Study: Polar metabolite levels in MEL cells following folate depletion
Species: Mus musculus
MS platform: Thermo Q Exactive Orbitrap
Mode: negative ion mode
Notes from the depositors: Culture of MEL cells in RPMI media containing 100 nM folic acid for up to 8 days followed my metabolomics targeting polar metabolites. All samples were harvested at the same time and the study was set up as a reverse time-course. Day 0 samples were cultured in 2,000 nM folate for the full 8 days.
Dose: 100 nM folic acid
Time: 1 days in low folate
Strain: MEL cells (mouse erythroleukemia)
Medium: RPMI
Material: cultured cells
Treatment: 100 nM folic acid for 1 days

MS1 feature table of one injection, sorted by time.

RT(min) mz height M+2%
15.90 90.972 3.6e5 -
15.98 84.009 5.2e5 -
15.98 134.048 5.9e4 -
16.03 95.980 1.8e5 -
16.03 125.900 2.8e4 -
16.06 111.009 3.2e5 -
16.08 94.993 4.4e5 -
16.13 110.025 2.7e5 -
16.26 220.937 4.0e4 -
16.28 117.020 2.9e5 -
16.28 172.918 2.5e4 -
16.31 96.970 3.7e5 -
16.31 101.025 3.3e5 -
16.31 110.025 2.8e5 -
16.31 114.056 1.0e5 -
16.33 111.009 3.4e5 -
16.33 120.973 1.8e5 -
16.38 94.993 4.9e5 -
16.38 122.968 1.5e5 -
16.41 96.978 1.2e5 -
16.48 111.009 2.5e5 -
16.56 134.048 4.8e4 -
16.58 96.978 1.1e5 -
16.68 96.970 3.5e5 -
16.68 99.009 1.9e5 -
16.76 134.048 4.9e4 -
16.79 232.938 2.5e4 -
16.94 117.020 2.7e5 -
16.94 120.973 2.0e5 -
16.94 134.048 4.5e4 -
16.96 111.009 2.8e5 -
16.96 122.968 1.4e5 -
16.96 407.904 2.8e4 -
16.96 153.031 2.5e4 -
17.04 95.980 1.8e5 -
17.09 84.009 5.2e5 -
17.09 134.048 4.2e4 -
17.19 238.889 2.4e4 -
17.24 272.884 2.3e5 -
17.24 96.978 1.2e5 -
17.24 350.862 3.9e4 -
17.26 90.972 3.4e5 -
17.26 144.976 1.2e5 -
17.26 134.048 4.8e4 -
17.29 120.973 2.4e5 -
17.29 195.906 1.3e5 -
17.31 110.025 3.0e5 -
17.31 328.926 2.0e5 -
17.31 406.904 1.1e5 -
17.31 192.912 4.5e4 -
17.39 111.009 2.4e5 -
17.39 146.966 7.8e4 -
17.39 114.934 3.0e4 -
17.49 196.904 3.5e4 -
17.54 134.048 5.3e4 -
17.54 332.898 4.1e4 -
17.59 250.948 2.1e5 -
17.62 120.973 2.4e5 -
17.62 94.978 2.6e4 -
17.64 129.020 5.3e5 -
17.64 101.025 3.2e5 -
17.67 110.025 3.0e5 -
17.67 329.926 3.7e4 -
17.69 105.020 2.0e5 -
17.69 122.968 1.6e5 -
17.69 392.865 3.3e4 -
17.74 120.973 2.5e5 -
17.79 111.009 2.4e5 -
17.84 251.948 2.4e4 -
17.87 99.009 1.9e5 -
17.87 98.967 1.1e5 -
17.87 314.887 8.9e4 -
17.89 129.020 5.2e5 -
17.89 96.970 3.4e5 -
17.89 101.025 3.3e5 -
17.89 95.980 1.6e5 -
17.89 114.952 7.1e4 -
17.92 172.971 3.3e5 -
17.92 96.978 1.2e5 -
17.94 112.936 8.2e4 -
17.94 154.948 5.7e4 -
17.94 154.973 2.6e4 -
17.97 110.025 2.9e5 -
17.99 129.020 5.1e5 -
18.02 120.973 2.9e5 -
18.02 414.847 2.6e4 -
18.04 90.972 3.2e5 -
18.04 154.960 9.8e4 -
18.04 134.048 5.0e4 -
18.04 336.869 3.2e4 -
18.04 330.923 2.2e4 -
18.07 116.929 4.8e5 -
18.14 110.025 2.7e5 -
18.14 118.009 2.9e4 -
18.22 122.968 2.0e5 -
18.22 99.009 1.6e5 -
18.27 117.929 5.7e4 -
18.32 116.929 4.8e5 -
18.32 120.973 2.8e5 -
18.32 146.966 2.1e5 -
18.32 254.920 1.2e5 -
18.32 354.880 7.9e4 -
18.32 134.048 4.3e4 -
18.32 276.902 3.1e4 -
18.45 160.911 6.7e4 -
18.45 137.036 6.4e4 -
18.45 154.948 4.2e4 -
18.47 110.025 3.1e5 -
18.47 134.048 4.3e4 -
18.50 105.020 2.0e5 -
18.50 87.020 2.3e4 -
18.50 94.978 2.3e4 -
18.52 158.909 6.3e4 -
18.55 156.909 1.9e5 -
18.55 376.862 5.1e4 -
18.55 157.910 5.0e4 -
18.55 294.913 3.2e4 -
18.55 382.867 2.5e4 -
18.55 460.845 2.4e4 -
18.57 146.966 3.6e5 -
18.57 316.895 3.5e4 -
18.60 300.918 2.8e4 -
18.62 482.826 2.8e4 -
18.62 448.840 2.4e4 -
18.65 388.866 4.3e4 -
18.65 391.869 3.2e4 -
18.65 424.855 3.0e4 -
18.65 108.046 2.6e4 -
18.67 389.873 2.8e4 -
18.70 194.953 7.8e4 -
18.70 576.806 3.4e4 -
18.70 735.754 2.8e4 -
18.72 88.004 1.1e5 -
18.72 176.942 3.3e4 -
18.72 151.052 3.2e4 -
18.72 821.722 2.3e4 -
18.75 140.966 1.4e5 -
18.75 116.072 1.1e5 -
18.75 98.025 8.0e4 -
18.75 682.774 4.5e4 -
18.75 146.025 3.7e4 -
18.75 538.822 3.0e4 -
18.75 673.771 3.0e4 -
18.75 142.963 2.7e4 -
18.77 156.944 2.8e5 -
18.77 180.959 1.1e5 -
18.77 160.965 7.2e4 -
18.77 860.387 6.0e4 -
18.77 470.839 2.9e4 -
18.77 133.087 2.9e4 -
18.80 222.915 2.6e5 -
18.80 96.978 1.6e5 -
18.80 204.914 1.5e5 -
18.80 246.930 1.2e5 -
18.80 178.976 7.5e4 -
18.80 123.057 6.7e4 -
18.80 104.036 3.8e4 -
18.80 131.072 3.7e4 -
18.80 135.046 3.5e4 -
18.82 200.958 4.9e5 -
18.82 266.930 3.9e5 -
18.82 244.906 1.4e5 -
18.82 286.923 6.5e4 -
18.84 101.025 3.5e5 -
18.84 111.009 3.4e5 -
18.84 332.902 1.7e5 -
18.84 336.890 9.8e4 -
18.84 788.743 5.6e4 -
18.87 110.025 3.3e5 -
18.87 114.056 1.0e5 -
18.87 352.895 8.4e4 -
18.89 117.020 2.9e5 -
18.89 100.983 2.5e5 -
18.89 232.925 1.2e5 -
18.89 189.010 1.2e5 -
18.89 240.950 9.1e4 -
18.89 115.040 7.5e4 -
18.91 294.919 2.3e5 -
18.91 478.859 2.0e5 -
18.91 452.853 1.6e5 -
18.91 450.843 1.1e5 -
18.91 101.020 9.2e4 -
18.94 122.963 5.0e5 -
18.94 364.875 1.9e5 -
18.94 328.880 1.8e5 -
18.94 350.871 1.1e5 -
18.96 611.803 2.4e5 -
18.96 188.951 2.4e5 -
18.96 188.956 1.7e5 -
18.96 384.877 1.6e5 -
18.96 150.963 1.3e5 -
18.96 100.952 7.9e4 -
18.99 313.919 2.0e5 -
18.99 356.886 1.8e5 -
18.99 369.387 1.4e5 -
18.99 101.013 9.3e4 -
19.01 180.927 3.6e5 -
19.01 124.002 3.2e5 -
19.01 355.903 3.0e5 -
19.03 790.078 4.6e5 -
